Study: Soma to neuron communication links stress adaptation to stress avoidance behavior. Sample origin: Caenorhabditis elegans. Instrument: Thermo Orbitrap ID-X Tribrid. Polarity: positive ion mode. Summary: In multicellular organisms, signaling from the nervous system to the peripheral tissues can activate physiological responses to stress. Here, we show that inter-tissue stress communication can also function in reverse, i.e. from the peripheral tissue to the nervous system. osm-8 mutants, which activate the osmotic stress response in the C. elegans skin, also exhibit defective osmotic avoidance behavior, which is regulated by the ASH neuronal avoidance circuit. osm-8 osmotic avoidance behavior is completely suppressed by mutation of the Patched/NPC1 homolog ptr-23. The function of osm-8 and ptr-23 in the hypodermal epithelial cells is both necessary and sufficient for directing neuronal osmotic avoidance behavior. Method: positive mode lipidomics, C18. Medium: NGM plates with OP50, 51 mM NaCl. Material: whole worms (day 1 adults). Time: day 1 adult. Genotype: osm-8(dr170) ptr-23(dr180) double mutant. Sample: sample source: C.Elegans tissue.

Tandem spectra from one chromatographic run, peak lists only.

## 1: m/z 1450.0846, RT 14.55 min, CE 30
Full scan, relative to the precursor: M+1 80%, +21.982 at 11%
171.9806 (77)
263.2358 (73)
565.5191 (893)
566.5241 (105)
603.5335 (1000)
604.5358 (102)
723.8413 (73)
861.4693 (73)
1346.5909 (84)

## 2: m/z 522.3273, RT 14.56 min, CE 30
97.0649 (979)
186.2101 (812)
297.7059 (834)
324.2874 (883)
394.8882 (1000)

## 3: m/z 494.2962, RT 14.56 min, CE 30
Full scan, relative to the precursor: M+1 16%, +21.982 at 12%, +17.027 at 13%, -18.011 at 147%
59.0603 (1000)
69.9899 (725)
302.8534 (704)
461.5286 (750)
476.1791 (687)

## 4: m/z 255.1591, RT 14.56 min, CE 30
50.1942 (1000)
58.6998 (667)
58.7647 (693)
83.0370 (758)
123.0804 (904)
185.0904 (755)

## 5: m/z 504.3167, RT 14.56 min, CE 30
59.0604 (570)
88.1120 (1000)
102.1276 (340)
281.3087 (392)

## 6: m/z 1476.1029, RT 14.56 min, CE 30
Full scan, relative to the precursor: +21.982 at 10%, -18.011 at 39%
184.0730 (70)
263.2388 (47)
591.5340 (884)
592.5379 (662)
603.5335 (1000)
603.6470 (61)
604.4158 (28)
604.5366 (786)

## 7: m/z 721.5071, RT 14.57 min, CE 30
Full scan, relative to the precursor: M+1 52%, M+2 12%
82.1041 (582)
184.0725 (1000)
186.9783 (496)
613.4323 (557)

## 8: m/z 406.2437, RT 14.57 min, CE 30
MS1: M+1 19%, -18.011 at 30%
55.7535 (927)
79.6143 (909)
214.3410 (1000)
272.5117 (884)
391.4093 (905)

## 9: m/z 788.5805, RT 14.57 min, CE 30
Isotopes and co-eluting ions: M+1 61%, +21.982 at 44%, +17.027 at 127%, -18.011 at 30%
95.0852 (48)
97.0643 (35)
102.0548 (1000)
109.1019 (46)
135.1165 (33)
161.1265 (31)
181.1135 (31)
184.0734 (426)
185.0771 (94)
186.0765 (36)
307.2986 (65)
339.2884 (128)
352.3198 (228)
589.5523 (47)

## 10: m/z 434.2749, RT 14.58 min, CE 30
59.0604 (851)
88.1119 (1000)
132.8421 (587)
274.9309 (587)

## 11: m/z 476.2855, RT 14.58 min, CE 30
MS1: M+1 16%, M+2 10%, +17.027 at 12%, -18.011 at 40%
58.9468 (688)
59.0602 (1000)
101.8937 (682)
149.9826 (685)
182.2074 (729)

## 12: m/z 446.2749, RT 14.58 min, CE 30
51.1868 (245)
53.8617 (283)
62.6825 (260)
88.1120 (1000)
102.1274 (294)
115.3222 (248)

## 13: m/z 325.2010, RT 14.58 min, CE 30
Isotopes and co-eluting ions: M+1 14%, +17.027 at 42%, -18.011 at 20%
79.6014 (617)
94.0213 (693)
96.1562 (768)
114.6102 (828)
123.0807 (1000)
250.2080 (646)

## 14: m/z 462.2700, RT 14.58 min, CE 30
88.1120 (1000)
97.0648 (766)
122.9206 (544)
123.0801 (490)
251.8039 (464)
264.8626 (500)

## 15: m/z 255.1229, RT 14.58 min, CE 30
78.5716 (1000)
158.1394 (973)

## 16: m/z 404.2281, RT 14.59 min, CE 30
88.1120 (1000)
95.0207 (506)
126.9951 (442)
185.1569 (490)
334.7697 (469)

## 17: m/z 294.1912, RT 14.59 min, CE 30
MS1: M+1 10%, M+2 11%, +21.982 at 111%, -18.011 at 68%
74.2850 (1000)
111.2456 (847)
136.4419 (906)

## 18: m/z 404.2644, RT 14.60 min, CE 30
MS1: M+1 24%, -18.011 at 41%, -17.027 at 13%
58.0126 (698)
59.0603 (839)
88.1120 (1000)
157.0869 (718)

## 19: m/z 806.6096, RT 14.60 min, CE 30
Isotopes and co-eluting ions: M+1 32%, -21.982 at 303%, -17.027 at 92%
86.0964 (32)
102.0548 (23)
104.1068 (18)
124.9997 (16)
184.0732 (1000)
747.5299 (16)

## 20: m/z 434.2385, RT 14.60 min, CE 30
88.1122 (1000)
99.0444 (454)
115.0759 (385)
172.8056 (343)

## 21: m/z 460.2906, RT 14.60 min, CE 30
59.0605 (797)
88.1120 (669)
119.0857 (1000)
147.0219 (360)
159.0649 (943)
167.1914 (427)
195.0480 (365)
301.7838 (428)
383.3167 (625)

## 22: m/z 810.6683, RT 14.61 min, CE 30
86.0968 (49)
120.9658 (148)
124.0370 (67)
136.1190 (17)
184.0523 (35)
184.0732 (1000)
185.0766 (263)
186.0777 (148)
222.0137 (671)
296.9474 (21)
307.2991 (27)
441.2344 (27)
548.9883 (17)
709.5186 (30)

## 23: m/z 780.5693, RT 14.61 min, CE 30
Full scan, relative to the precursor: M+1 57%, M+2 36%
118.1224 (1000)
328.9989 (91)
375.6120 (78)

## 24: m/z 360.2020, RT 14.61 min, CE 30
83.9393 (413)
88.1122 (1000)
109.9483 (418)
109.9731 (467)

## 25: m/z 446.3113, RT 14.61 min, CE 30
88.1119 (1000)
102.1279 (534)
123.0799 (344)
138.0289 (366)

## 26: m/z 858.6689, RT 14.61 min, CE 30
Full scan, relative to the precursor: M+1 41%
92.2553 (68)
97.9916 (72)
131.2008 (76)
184.0732 (1000)
509.4295 (72)

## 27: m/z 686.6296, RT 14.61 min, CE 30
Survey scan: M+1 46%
75.0810 (1000)
181.8263 (917)
248.1054 (965)

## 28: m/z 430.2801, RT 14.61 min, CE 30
55.0290 (299)
59.0601 (473)
88.1121 (1000)
101.0066 (371)
389.2914 (396)
395.2574 (316)

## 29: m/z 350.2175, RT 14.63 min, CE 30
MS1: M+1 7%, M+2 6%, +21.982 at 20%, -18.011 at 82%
56.2413 (1000)
65.2020 (862)
77.4220 (793)
295.3268 (902)

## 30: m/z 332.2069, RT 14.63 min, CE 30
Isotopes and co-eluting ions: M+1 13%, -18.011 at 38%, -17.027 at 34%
53.9034 (852)
54.8827 (985)
56.3377 (878)
78.2420 (944)
79.1868 (921)
88.1120 (1000)
264.8197 (904)

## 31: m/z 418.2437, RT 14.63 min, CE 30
71.9041 (558)
88.1121 (1000)
129.0362 (695)
148.0720 (536)

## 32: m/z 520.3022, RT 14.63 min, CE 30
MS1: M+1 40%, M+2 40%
61.1304 (91)
61.6773 (95)
102.0548 (1000)
123.0814 (113)
313.7788 (93)

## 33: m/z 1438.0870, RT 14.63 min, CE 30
160.0909 (548)
184.0742 (802)
421.2139 (565)
504.9200 (576)
565.5251 (826)
566.5233 (1000)
591.5447 (993)
592.5369 (925)
902.8409 (580)

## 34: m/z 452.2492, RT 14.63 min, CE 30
75.9238 (539)
99.0441 (652)
132.1773 (602)
133.0858 (1000)
273.1827 (592)

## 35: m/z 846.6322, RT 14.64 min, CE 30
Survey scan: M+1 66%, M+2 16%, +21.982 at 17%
146.9819 (508)
189.8688 (442)
343.2720 (491)
386.8850 (444)
591.5383 (786)
624.8442 (484)
663.5345 (1000)
669.8090 (458)

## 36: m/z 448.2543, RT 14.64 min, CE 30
59.4174 (191)
82.3607 (199)
88.1120 (1000)
102.1273 (224)
105.4603 (211)
131.3206 (226)
176.0825 (223)
180.6581 (193)

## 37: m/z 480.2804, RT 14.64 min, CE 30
59.0603 (815)
65.9337 (548)
65.9385 (549)
88.1119 (1000)
97.0646 (594)
220.9248 (548)
374.4411 (648)

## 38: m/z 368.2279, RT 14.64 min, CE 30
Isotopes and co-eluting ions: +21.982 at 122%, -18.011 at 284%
54.4982 (875)
115.2511 (907)
125.5941 (1000)

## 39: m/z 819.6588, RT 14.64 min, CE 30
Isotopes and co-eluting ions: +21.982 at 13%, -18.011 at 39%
88.1120 (369)
184.0739 (635)
296.3483 (170)
495.3179 (195)
591.5344 (1000)

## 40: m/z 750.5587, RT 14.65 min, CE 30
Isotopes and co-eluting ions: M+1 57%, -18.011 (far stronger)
88.1119 (1000)
117.5617 (33)
148.2640 (31)
164.7029 (30)
226.4456 (31)
568.0402 (38)
745.4344 (34)

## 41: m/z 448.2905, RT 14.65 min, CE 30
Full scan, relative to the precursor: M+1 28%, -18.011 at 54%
59.0606 (268)
88.1122 (1000)
122.1451 (260)
151.8878 (260)
259.0433 (265)

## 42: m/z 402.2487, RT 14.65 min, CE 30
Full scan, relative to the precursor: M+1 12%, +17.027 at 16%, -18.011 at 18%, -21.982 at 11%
60.0133 (497)
65.0770 (604)
70.8925 (493)
72.9290 (568)
88.1122 (1000)
113.8542 (502)
123.0797 (593)
154.2006 (524)
154.9635 (535)
169.0882 (546)

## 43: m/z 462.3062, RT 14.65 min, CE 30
53.9929 (683)
77.9758 (699)
85.9423 (646)
88.1121 (1000)
162.8916 (634)
413.0343 (693)

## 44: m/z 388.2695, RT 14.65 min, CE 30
57.4112 (345)
64.2630 (355)
65.9841 (400)
78.1867 (369)
88.1119 (1000)
105.2397 (331)

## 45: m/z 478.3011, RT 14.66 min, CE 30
59.0601 (256)
84.4498 (141)
88.1119 (1000)
98.5929 (164)
385.5270 (146)
388.5826 (163)
396.2679 (151)

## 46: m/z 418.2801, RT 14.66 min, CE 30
59.0602 (611)
88.1122 (1000)
104.9308 (455)
272.9391 (511)
383.2636 (536)

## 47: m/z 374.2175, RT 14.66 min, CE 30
53.4197 (765)
55.5323 (746)
63.8694 (885)
88.1117 (1000)
122.9445 (980)
139.3155 (841)
153.3616 (747)
185.6166 (857)

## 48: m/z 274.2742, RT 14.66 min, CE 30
123.8706 (202)
136.0983 (196)
140.8971 (201)
193.1226 (348)
271.8881 (222)
274.2759 (1000)

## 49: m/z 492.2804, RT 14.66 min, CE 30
99.4988 (449)
102.1277 (1000)
163.8272 (459)
257.0002 (448)

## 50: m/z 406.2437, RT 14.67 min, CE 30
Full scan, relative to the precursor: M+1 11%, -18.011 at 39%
93.6556 (1000)
132.3032 (866)
257.1592 (939)
296.5970 (929)
355.2914 (830)

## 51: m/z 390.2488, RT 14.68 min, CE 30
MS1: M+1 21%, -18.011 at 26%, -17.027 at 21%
71.0854 (152)
88.1120 (113)
149.0230 (1000)
252.1744 (83)

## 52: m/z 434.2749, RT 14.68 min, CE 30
55.1836 (831)
66.2066 (924)
94.1443 (834)
96.6351 (1000)
149.0236 (889)
150.7529 (835)
176.1118 (919)

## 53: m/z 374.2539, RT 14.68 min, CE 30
51.4325 (613)
85.0633 (681)
88.1117 (1000)
122.6124 (717)
304.3366 (732)

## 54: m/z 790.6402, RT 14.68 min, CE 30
92.4106 (452)
102.0550 (637)
184.0728 (1000)
538.5428 (490)

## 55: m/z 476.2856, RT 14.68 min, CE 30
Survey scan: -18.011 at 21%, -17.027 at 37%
73.9713 (1000)
77.9241 (899)
88.0857 (924)
298.3479 (983)

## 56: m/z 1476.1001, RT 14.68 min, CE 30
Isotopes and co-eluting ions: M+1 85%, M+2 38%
184.0735 (173)
289.2258 (92)
467.4710 (85)
591.5352 (988)
603.5347 (1000)
604.5351 (118)

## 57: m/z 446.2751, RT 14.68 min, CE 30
91.9467 (768)
97.8895 (769)
129.9841 (836)
150.9908 (808)
384.7441 (1000)

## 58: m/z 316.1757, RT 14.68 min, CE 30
52.4224 (861)
62.0999 (820)
72.8225 (1000)
128.8867 (936)
136.4287 (936)
309.5414 (833)

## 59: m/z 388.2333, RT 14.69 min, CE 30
88.1122 (1000)
112.8701 (595)
181.8539 (452)
202.0397 (570)
347.6580 (507)

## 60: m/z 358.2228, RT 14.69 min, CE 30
52.0076 (827)
59.8067 (966)
90.4484 (871)
172.1708 (1000)
199.0106 (811)

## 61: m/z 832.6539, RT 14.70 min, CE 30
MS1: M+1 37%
134.5640 (45)
184.0731 (1000)

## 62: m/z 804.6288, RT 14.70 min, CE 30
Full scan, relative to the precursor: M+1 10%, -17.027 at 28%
86.0965 (45)
113.0024 (14)
124.9999 (34)
134.9366 (16)
184.0426 (20)
184.0732 (1000)
184.1044 (20)
185.0766 (399)
186.0775 (345)
187.0816 (76)
218.0630 (13)

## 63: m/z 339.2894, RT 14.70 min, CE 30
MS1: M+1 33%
165.0427 (1000)
204.0176 (894)
215.0594 (918)
305.7897 (898)
339.2858 (989)

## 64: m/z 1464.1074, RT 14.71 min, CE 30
184.0732 (688)
282.3119 (296)
334.2636 (298)
371.9767 (305)
509.2281 (290)
591.5344 (1000)
770.1773 (266)
836.2125 (321)
1166.1729 (291)

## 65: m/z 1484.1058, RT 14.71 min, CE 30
356.2336 (195)
361.2725 (538)
368.0448 (188)
591.5331 (1000)
1453.0610 (233)

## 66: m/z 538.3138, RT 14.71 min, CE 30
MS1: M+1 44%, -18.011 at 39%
71.0452 (932)
85.2927 (899)
234.5115 (1000)
243.4325 (938)

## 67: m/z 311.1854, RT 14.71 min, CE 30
52.0643 (1000)
65.0219 (938)
75.9557 (942)
309.2467 (903)

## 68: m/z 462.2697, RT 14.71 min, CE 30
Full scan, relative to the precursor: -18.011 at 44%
78.6494 (915)
79.1229 (941)
84.4461 (800)
131.2057 (910)
176.7995 (1000)
181.9027 (907)
347.9695 (981)
418.5772 (944)

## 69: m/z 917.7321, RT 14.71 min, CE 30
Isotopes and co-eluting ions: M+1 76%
117.8399 (27)
155.1181 (26)
165.0543 (24)
172.1448 (27)
184.0524 (48)
184.0732 (1000)
300.0151 (48)
301.0132 (57)
504.3485 (58)
518.3618 (57)
800.6184 (96)

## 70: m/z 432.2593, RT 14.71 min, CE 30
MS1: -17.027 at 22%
65.7476 (599)
67.6230 (566)
74.6829 (537)
88.1121 (1000)
230.7403 (635)
248.2807 (609)

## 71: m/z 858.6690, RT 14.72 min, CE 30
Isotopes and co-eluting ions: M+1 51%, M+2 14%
124.9997 (11)
184.0732 (1000)
185.0764 (16)
800.6162 (68)

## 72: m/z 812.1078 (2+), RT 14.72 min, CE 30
156.3629 (13)
184.0428 (19)
184.0732 (1000)
185.0766 (35)
504.3444 (44)
518.3561 (28)
617.5527 (53)
639.5323 (101)
640.5328 (38)
763.5237 (88)
764.5323 (44)
800.6187 (48)
822.5995 (82)
823.5986 (60)

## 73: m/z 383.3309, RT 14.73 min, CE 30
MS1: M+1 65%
67.6164 (223)
236.3000 (226)
383.3302 (1000)

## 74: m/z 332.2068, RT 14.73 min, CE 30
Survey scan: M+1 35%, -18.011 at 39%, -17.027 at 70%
62.0800 (1000)
124.7309 (891)
152.9652 (841)

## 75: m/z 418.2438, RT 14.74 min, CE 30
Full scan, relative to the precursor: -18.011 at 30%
64.9521 (924)
65.0067 (822)
220.1231 (1000)

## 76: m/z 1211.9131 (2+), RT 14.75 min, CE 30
184.0523 (40)
184.0733 (1000)
504.3445 (128)
518.3616 (87)
617.5499 (54)
639.5311 (130)
640.5401 (88)
763.5266 (173)
764.5327 (78)
800.6197 (133)
801.6240 (53)
822.5961 (287)
823.5994 (160)
1112.5228 (37)

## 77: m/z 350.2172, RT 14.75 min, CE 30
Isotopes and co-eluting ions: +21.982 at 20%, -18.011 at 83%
51.8831 (762)
128.7233 (823)
240.1429 (727)
320.5997 (1000)

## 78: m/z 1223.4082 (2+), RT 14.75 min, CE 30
305.8615 (100)
438.0243 (103)
584.5170 (99)
617.5510 (128)
639.5310 (691)
640.5361 (251)
763.5256 (635)
764.5305 (366)
822.5938 (1000)
823.5942 (636)
824.6019 (113)
1480.1505 (118)
2259.3193 (122)
2287.8367 (133)

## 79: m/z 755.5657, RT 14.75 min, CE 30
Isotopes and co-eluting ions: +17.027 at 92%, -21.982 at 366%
149.4245 (765)
332.4490 (779)
361.2732 (1000)
363.2784 (785)
489.6248 (752)

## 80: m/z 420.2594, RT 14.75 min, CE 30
67.0928 (835)
102.9348 (991)
123.9249 (1000)
124.0609 (878)
321.2088 (973)
406.1654 (875)

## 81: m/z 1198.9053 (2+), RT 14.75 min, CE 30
184.0734 (1000)
518.3556 (114)
801.6481 (134)
822.6007 (139)
823.6141 (131)
1421.4332 (123)
1485.6158 (114)
2363.5889 (110)

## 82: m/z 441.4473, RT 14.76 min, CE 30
54.7785 (881)
56.9158 (826)
64.7527 (880)
75.7914 (896)
109.1724 (794)
126.8393 (916)
228.3173 (1000)
240.1117 (811)
268.3473 (862)

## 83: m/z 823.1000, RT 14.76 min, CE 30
86.0963 (205)
95.0852 (29)
97.1006 (19)
109.1009 (21)
121.1007 (15)
146.9817 (1000)
467.2526 (41)
481.2692 (19)
617.5502 (238)
618.5539 (95)
639.5318 (499)
640.5350 (213)
763.5245 (281)
764.5267 (132)

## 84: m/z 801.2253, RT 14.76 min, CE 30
86.0962 (28)
124.9994 (13)
184.0734 (1000)
185.0766 (44)

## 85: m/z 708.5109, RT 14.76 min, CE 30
495.2657 (806)
503.5781 (290)
551.3333 (1000)
607.3957 (457)

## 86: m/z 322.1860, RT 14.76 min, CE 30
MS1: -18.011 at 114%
108.0316 (868)
215.2101 (984)
271.1566 (862)
298.0527 (1000)

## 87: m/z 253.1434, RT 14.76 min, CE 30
145.0706 (889)
165.2146 (1000)
227.5533 (970)

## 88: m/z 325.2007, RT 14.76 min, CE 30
116.1467 (931)
137.1215 (1000)
223.7689 (984)
282.7770 (912)
295.3084 (882)
321.7229 (913)

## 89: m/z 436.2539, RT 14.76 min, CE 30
71.0791 (362)
71.0846 (445)
149.0232 (1000)
185.2369 (475)
220.0002 (454)
411.8972 (417)

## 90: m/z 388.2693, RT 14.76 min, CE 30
55.6048 (500)
58.2937 (495)
74.5006 (606)
77.6879 (529)
88.1120 (1000)
128.7705 (487)
128.9072 (538)
272.6511 (515)
310.4182 (553)

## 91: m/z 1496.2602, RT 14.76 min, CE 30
311.2941 (1000)
312.2985 (314)
603.5370 (160)
604.5320 (172)
696.6459 (373)
697.6531 (371)
